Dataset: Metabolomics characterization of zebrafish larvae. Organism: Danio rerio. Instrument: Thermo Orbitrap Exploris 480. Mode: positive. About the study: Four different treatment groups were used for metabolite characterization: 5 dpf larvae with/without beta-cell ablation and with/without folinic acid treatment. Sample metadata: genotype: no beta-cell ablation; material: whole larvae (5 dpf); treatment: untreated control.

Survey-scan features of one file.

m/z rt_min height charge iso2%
584.815 9.19 3.9e5 - -
796.748 9.19 3.8e5 - -
707.788 9.19 3.5e5 - -
376.919 9.19 3.2e5 - -
388.861 9.19 2.9e5 - -
435.871 9.19 2.8e5 - -
647.791 9.19 2.5e5 - -
768.734 9.19 2.3e5 - -
709.785 9.19 2.3e5 - -
760.772 9.19 2.2e5 - -
865.762 9.19 2.0e5 - -
598.834 9.19 1.9e5 - -
884.736 9.19 1.7e5 - -
778.760 9.19 1.6e5 - -
178.879 9.19 1.3e5 - -
282.980 9.19 1.2e5 - -
568.784 9.20 6.4e5 - -
321.880 9.20 4.3e5 - -
750.722 9.20 4.0e5 - -
792.778 9.20 2.8e5 - -
670.759 9.20 2.1e5 - -
788.749 9.20 2.1e5 - -
835.745 9.20 1.9e5 - -
239.917 9.20 1.7e5 - -
500.857 9.20 1.5e5 - -
763.760 9.20 1.2e5 - -
758.729 9.20 1.2e5 - -
392.907 9.21 2.8e5 - -
474.899 9.21 2.4e5 - -
488.836 9.21 2.3e5 - -
280.941 9.21 1.8e5 - -
554.768 9.21 1.8e5 - -
837.737 9.21 1.7e5 - -
402.880 9.21 1.6e5 - -
194.905 9.21 1.5e5 - -
716.746 9.21 1.4e5 - -
294.880 9.21 1.2e5 - -
891.729 9.21 1.2e5 - -
81.045 9.23 4.8e5 - -
358.814 9.23 4.2e5 - -
320.858 9.24 1.4e5 - -
334.873 9.25 7.9e5 - -
278.943 9.25 7.0e5 - -
182.964 9.25 2.2e5 - -
378.927 9.25 1.7e5 - -
234.893 9.25 1.2e5 - -
471.810 9.25 1.2e5 - -
474.821 9.25 1.1e5 - -
574.876 9.25 9.2e4 - -
109.917 9.27 5.6e5 - -
278.952 9.27 5.5e5 1 -
310.829 9.27 4.3e5 - -
376.930 9.27 2.3e5 - -
180.872 9.27 2.3e5 - -
223.903 9.27 1.3e5 - -
320.077 9.27 1.3e5 - -
458.789 9.27 9.8e4 - -
806.728 9.27 8.9e4 - -
136.948 9.28 3.9e5 - -
638.730 9.28 1.0e5 - -
98.071 9.29 4.0e5 - -
736.708 9.30 1.1e5 - -
96.928 9.32 7.5e5 - -
176.894 9.32 1.8e5 - -
274.852 9.32 1.5e5 - -
244.165 9.32 1.4e5 - -
516.811 9.32 1.2e5 - -
280.950 9.33 2.1e5 - -
330.819 9.33 2.0e5 - -
309.974 9.33 1.8e5 - -
348.785 9.33 1.7e5 - -
138.919 9.33 1.5e5 - -
250.808 9.33 1.4e5 - -
98.071 9.36 1.4e5 - -
250.153 9.37 6.6e5 - -
78.956 9.37 3.1e5 - -
104.992 9.37 2.3e5 - -
454.833 9.37 1.6e5 - -
249.150 9.37 1.4e5 - -
400.882 9.38 5.3e5 - -
356.855 9.38 4.0e5 - -
288.889 9.38 1.8e5 - -
260.894 9.38 1.6e5 - -
314.845 9.38 1.2e5 - -
358.854 9.38 1.1e5 - -
342.840 9.38 9.6e4 - -
274.910 9.39 8.0e5 - -
156.042 9.39 7.1e5 - -
340.881 9.39 6.0e5 - -
496.901 9.39 5.9e5 1 32
384.908 9.39 5.4e5 - -
196.878 9.39 4.6e5 - -
104.107 9.39 3.1e5 - -
482.885 9.39 2.8e5 - -
594.878 9.39 2.5e5 - -
438.859 9.39 2.2e5 - -
276.908 9.39 2.1e5 - -
564.887 9.39 1.9e5 - -
262.969 9.39 1.9e5 - -
298.871 9.39 1.7e5 - -
326.866 9.39 1.4e5 - -
211.194 9.39 1.4e5 - -
580.861 9.39 1.4e5 - -
342.879 9.39 1.2e5 - -
536.836 9.39 1.1e5 - -
293.054 9.39 1.0e5 - -
294.855 9.39 9.9e4 - -
484.884 9.39 9.1e4 - -
618.839 9.39 8.9e4 - -
386.906 9.39 8.8e4 - -
258.936 9.40 8.1e5 - -
466.911 9.40 3.4e5 - -
158.922 9.40 2.8e5 - -
578.904 9.40 2.7e5 - -
422.885 9.40 2.5e5 - -
272.915 9.40 2.0e5 - -
244.920 9.40 1.5e5 - -
278.881 9.40 1.5e5 - -
216.015 9.40 1.5e5 - -
520.862 9.40 1.2e5 - -
602.865 9.40 1.1e5 - -
344.971 9.40 1.0e5 - -
324.908 9.41 8.1e5 - -
562.930 9.41 4.2e5 - -
164.992 9.41 3.4e5 - -
103.951 9.41 2.1e5 - -
548.914 9.41 2.0e5 - -
282.897 9.41 1.8e5 - -
586.891 9.41 1.7e5 - -
310.892 9.41 1.5e5 - -
504.888 9.41 1.5e5 - -
260.934 9.41 1.3e5 - -
660.907 9.41 1.3e5 - -
392.895 9.41 9.6e4 - -
354.918 9.41 9.1e4 - -
436.921 9.41 8.8e4 - -
368.934 9.42 7.5e5 1 16
450.937 9.42 5.6e5 1 16
180.904 9.42 4.7e5 - -
406.911 9.42 4.1e5 - -
106.951 9.42 2.7e5 - -
644.934 9.42 2.4e5 - -
328.998 9.42 1.6e5 - -
630.917 9.42 1.2e5 - -
326.905 9.42 1.1e5 - -
668.894 9.42 9.1e4 - -
532.940 9.43 4.4e5 1 22
570.917 9.43 3.2e5 - -
294.918 9.43 2.9e5 - -
614.943 9.43 2.9e5 - -
488.914 9.43 2.8e5 - -
266.923 9.43 2.8e5 - -
246.996 9.43 2.3e5 - -
652.920 9.43 1.9e5 - -
146.926 9.43 1.9e5 - -
348.926 9.43 1.4e5 - -
564.930 9.43 9.7e4 - -
366.892 9.43 8.8e4 - -
628.959 9.45 6.0e5 1 13
449.982 9.45 5.1e5 - -
256.941 9.45 3.2e5 - -
710.962 9.45 3.1e5 - -
228.946 9.45 2.3e5 - -
262.907 9.45 2.2e5 - -
435.966 9.45 2.0e5 - -
376.921 9.45 2.0e5 - -
792.965 9.45 1.6e5 - -
234.179 9.45 1.4e5 - -
726.936 9.45 1.3e5 - -
734.924 9.45 1.1e5 - -
556.901 9.45 1.1e5 - -
638.903 9.45 1.1e5 - -
750.898 9.45 8.8e4 - -
472.940 9.46 6.1e5 - -
540.927 9.46 2.7e5 - -
532.981 9.46 2.3e5 - -
104.987 9.46 2.1e5 - -
527.968 9.46 1.7e5 - -
778.951 9.46 1.5e5 - -
584.953 9.46 1.5e5 - -
542.961 9.46 1.1e5 - -
436.962 9.46 1.1e5 - -
599.973 9.46 9.3e4 - -
860.953 9.46 9.3e4 - -
392.935 9.46 8.8e4 - -
694.988 9.47 6.8e5 1 13
718.949 9.47 2.9e5 - -
858.993 9.47 2.2e5 - -
420.947 9.47 2.1e5 - -
696.947 9.47 1.6e5 - -
338.944 9.47 1.5e5 - -
616.979 9.47 1.2e5 - -
576.956 9.47 1.2e5 - -
267.957 9.47 1.1e5 - -
808.940 9.47 1.1e5 - -
712.921 9.47 9.3e4 - -
240.967 9.48 8.0e5 - -
554.943 9.48 6.2e5 1 -
450.977 9.48 3.6e5 1 -
575.977 9.48 3.1e5 - -
404.973 9.48 3.1e5 - -
762.976 9.48 2.9e5 - -
262.981 9.48 2.8e5 - -
534.976 9.48 2.6e5 2 -
328.936 9.48 2.4e5 - -
516.988 9.48 2.3e5 - -
770.962 9.48 2.1e5 - -
567.990 9.48 2.1e5 - -
622.928 9.48 2.0e5 - -
458.924 9.48 1.9e5 - -
91.972 9.48 1.6e5 - -
251.983 9.48 1.5e5 - -
505.953 9.48 1.3e5 - -
852.966 9.48 1.3e5 - -
551.968 9.48 1.2e5 - -
497.967 9.48 1.1e5 - -
556.995 9.48 1.1e5 - -
406.968 9.48 1.0e5 - -
535.954 9.48 9.9e4 - -
748.958 9.48 9.7e4 - -
158.964 9.48 9.4e4 - -
816.928 9.48 8.7e4 - -
761.017 9.49 8.2e5 1 7
620.972 9.49 7.2e5 1 -
598.969 9.49 5.5e5 - -
747.001 9.49 4.8e5 1 -
231.022 9.49 4.7e5 - -
87.977 9.49 4.3e5 - -
680.973 9.49 4.2e5 1 -
246.933 9.49 4.1e5 - -
776.991 9.49 4.0e5 1 10
442.950 9.49 3.8e5 - -
200.041 9.49 3.6e5 - -
829.004 9.49 2.9e5 1 -
688.959 9.49 2.7e5 1 -
568.978 9.49 2.6e5 - -
800.952 9.49 2.4e5 - -
650.981 9.49 2.2e5 - -
560.982 9.49 2.0e5 - -
844.979 9.49 1.9e5 - -
704.933 9.49 1.8e5 - -
786.937 9.49 1.8e5 - -
519.981 9.49 1.8e5 - -
866.981 9.49 1.7e5 - -
146.019 9.49 1.7e5 - -
502.950 9.49 1.5e5 - -
814.987 9.49 1.3e5 - -
583.964 9.49 1.3e5 - -
410.939 9.49 1.2e5 - -
206.027 9.49 1.1e5 - -
579.970 9.49 1.1e5 - -
736.970 9.49 1.0e5 - -
882.956 9.49 1.0e5 - -
144.985 9.49 9.8e4 - -
539.948 9.49 9.1e4 - -
576.479 9.49 8.8e4 - -
699.961 9.49 8.7e4 - -
532.961 9.49 8.7e4 - -
664.999 9.50 8.1e5 1 -
702.975 9.50 4.7e5 1 -
843.019 9.50 4.4e5 1 -
329.009 9.50 3.3e5 - -
784.978 9.50 3.3e5 1 -
322.970 9.50 2.9e5 - -
496.959 9.50 1.8e5 - -
270.976 9.50 1.8e5 - -
608.992 9.50 1.8e5 - -
609.970 9.50 1.7e5 - -
390.994 9.50 1.6e5 - -
601.984 9.50 1.5e5 - -
426.987 9.50 1.4e5 - -
472.997 9.50 1.4e5 - -
578.960 9.50 1.2e5 - -
572.966 9.50 1.2e5 - -
493.008 9.50 1.1e5 - -
698.982 9.50 1.0e5 - -
587.958 9.50 1.0e5 - -
228.022 9.50 9.3e4 - -
250.949 9.51 6.1e5 - -
524.953 9.51 4.5e5 1 -
486.977 9.51 3.3e5 - -
732.984 9.51 2.5e5 - -
526.988 9.51 2.3e5 2 -
395.028 9.51 2.0e5 - -
561.961 9.51 1.3e5 - -
299.009 9.51 1.0e5 - -
683.987 9.51 9.9e4 - -
149.018 9.52 8.2e5 - -
278.944 9.52 5.3e5 - -
212.972 9.52 5.0e5 - -
142.948 9.52 4.1e5 - -
606.957 9.52 3.4e5 - -
344.984 9.52 2.7e5 - -
375.966 9.52 2.2e5 1 -
414.955 9.52 1.8e5 - -
477.031 9.52 1.7e5 - -
518.966 9.52 1.6e5 - -
666.955 9.52 1.3e5 - -
559.034 9.52 1.2e5 - -
251.032 9.52 1.2e5 - -
344.910 9.52 1.2e5 - -
492.942 9.52 1.2e5 - -
186.912 9.52 1.1e5 - -
638.998 9.52 1.0e5 - -
313.025 9.54 4.8e5 1 -
247.004 9.54 4.7e5 1 -
360.947 9.54 4.7e5 - -
636.946 9.54 3.7e5 - -
350.918 9.54 2.0e5 - -
457.969 9.54 1.5e5 - -
210.957 9.54 1.1e5 - -
376.942 9.54 1.0e5 - -
376.003 9.54 8.7e4 - -
178.059 9.55 4.1e5 - -
332.952 9.55 3.9e5 - -
294.000 9.55 2.0e5 - -
411.010 9.55 1.1e5 - -
430.929 9.55 1.1e5 - -
104.998 9.56 2.3e5 - -
222.005 9.56 9.8e4 - -
104.999 9.56 8.7e4 - -
104.994 9.57 5.3e5 - -
180.978 9.58 1.3e5 - -
173.091 9.58 1.2e5 - -
168.946 9.58 9.3e4 - -
215.079 9.59 7.2e5 1 7
199.105 9.59 3.9e5 - -
266.054 9.59 1.0e5 - -
78.956 9.60 4.8e5 - -
140.068 9.60 1.5e5 - -
250.892 9.60 1.0e5 - -
255.098 9.61 4.4e5 1 -
151.109 9.66 5.9e5 - -
150.112 9.66 1.1e5 - -
230.125 9.69 1.4e5 1 -
94.930 9.70 2.6e5 - -
196.878 9.70 1.1e5 - -
176.875 9.75 1.7e5 - -
174.896 9.76 9.5e4 - -
278.125 9.77 9.3e4 1 -
266.160 9.83 2.5e5 1 -
111.055 9.87 9.2e4 - -
275.228 9.90 1.0e5 - -
274.013 9.93 2.5e5 - -
138.103 9.95 1.1e5 - -
265.112 9.97 6.9e5 1 -
114.066 10.03 4.5e5 - -
98.071 10.08 1.4e5 - -
272.018 10.10 6.1e5 - -
288.194 10.11 1.1e5 - -
508.003 10.23 1.7e5 - -
170.146 10.26 4.1e5 - -
260.197 10.26 1.6e5 1 -
190.013 10.32 1.0e5 - -
118.086 10.36 6.7e5 - -
114.066 10.40 4.7e5 - -
220.647 10.47 2.6e5 - -
185.128 10.54 3.0e5 2 -
89.107 10.54 2.8e5 1 -
369.250 10.56 8.2e5 1 3
72.081 10.56 3.4e5 1 -
227.655 10.56 2.5e5 2 -
182.081 10.56 1.6e5 - -
77.091 10.57 1.4e5 - -
161.128 10.58 2.7e5 1 -
102.091 10.58 2.4e5 - -
84.081 10.58 2.4e5 - -
399.145 10.58 2.1e5 1 -
204.134 10.58 2.0e5 - -
279.686 10.58 1.1e5 - -
133.097 10.62 8.0e5 1 -
191.077 10.62 1.0e5 - -
130.086 10.63 6.1e5 1 -
154.124 10.63 3.8e5 - -
137.103 10.63 3.7e5 - -
84.081 10.63 2.6e5 1 -
116.071 10.63 2.5e5 1 -
108.105 10.63 1.4e5 - -
115.087 10.63 8.8e4 - -
102.091 10.64 2.8e5 1 -
90.095 10.64 1.5e5 - -
114.066 10.65 5.5e5 - -
82.053 10.65 1.3e5 - -
99.092 10.65 9.7e4 - -
95.115 10.67 1.5e5 - -
175.144 10.68 1.4e5 - -
72.081 10.69 3.3e5 - -
146.980 10.69 8.7e4 - -
81.045 10.70 6.3e5 - -
114.066 10.75 6.3e5 - -
176.116 10.75 1.9e5 - -
325.161 10.75 1.1e5 1 -
292.198 10.76 1.2e5 1 -
145.108 10.76 9.3e4 - -
130.097 10.77 6.7e5 1 -
127.098 10.77 2.0e5 - -
197.101 10.77 1.4e5 - -
84.081 10.77 1.4e5 - -
152.082 10.77 8.7e4 - -
82.053 10.79 1.4e5 - -
